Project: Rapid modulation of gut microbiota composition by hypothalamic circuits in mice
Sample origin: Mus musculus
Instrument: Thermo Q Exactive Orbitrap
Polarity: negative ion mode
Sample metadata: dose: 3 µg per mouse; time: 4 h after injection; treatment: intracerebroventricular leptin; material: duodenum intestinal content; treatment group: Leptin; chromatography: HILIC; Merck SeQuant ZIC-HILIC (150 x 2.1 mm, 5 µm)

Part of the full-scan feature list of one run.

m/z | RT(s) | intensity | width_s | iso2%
98.0257 | 1868 | 2.5e4 | 39 | -
151.0523 | 1868 | 2.4e4 | 16 | -
175.0621 | 1871 | 3.6e4 | 84 | -
216.8808 | 1871 | 2.6e4 | 26 | -
149.9893 | 1874 | 4.6e4 | 58 | -
127.0526 | 1877 | 2.8e4 | 58 | -
211.0364 | 1877 | 2.6e4 | 75 | -
140.0114 | 1881 | 6.8e4 | 52 | -
219.0148 | 1881 | 3.3e4 | 36 | -
204.9326 | 1881 | 2.7e4 | 42 | -
195.9770 | 1881 | 2.6e4 | 23 | -
189.0418 | 1881 | 2.5e4 | 36 | -
140.9873 | 1884 | 6.6e4 | 29 | -
146.9730 | 1884 | 5.9e4 | 45 | -
253.8351 | 1884 | 3.1e4 | 35 | -
137.0117 | 1884 | 3.1e4 | 100 | -
90.0103 | 1884 | 2.7e4 | 39 | -
148.0296 | 1884 | 2.7e4 | 55 | -
112.9559 | 1884 | 2.7e4 | 52 | -
201.0777 | 1884 | 2.5e4 | 58 | -
117.0206 | 1887 | 5.6e5 | 16 | -
91.0286 | 1887 | 9.4e4 | 29 | -
182.9721 | 1887 | 4.1e4 | 58 | -
145.0160 | 1887 | 2.6e4 | 136 | -
148.0451 | 1887 | 2.5e4 | 32 | -
213.1248 | 1887 | 2.4e4 | 39 | -
228.9009 | 1890 | 4.5e4 | 184 | -
101.9822 | 1890 | 3.6e4 | 68 | -
133.0177 | 1890 | 3.5e4 | 32 | -
61.9752 | 1890 | 2.5e4 | 48 | -
279.9606 | 1890 | 2.4e4 | 26 | -
132.9931 | 1894 | 7.4e5 | 19 | -
90.9822 | 1894 | 1.0e5 | 26 | -
63.9926 | 1894 | 1.0e5 | 110 | -
313.2386 | 1894 | 3.9e4 | 48 | -
99.9268 | 1894 | 3.3e4 | 84 | -
213.0002 | 1894 | 3.3e4 | 52 | -
176.0393 | 1894 | 3.1e4 | 52 | -
183.0096 | 1894 | 3.0e4 | 23 | -
124.0086 | 1894 | 2.8e4 | 123 | -
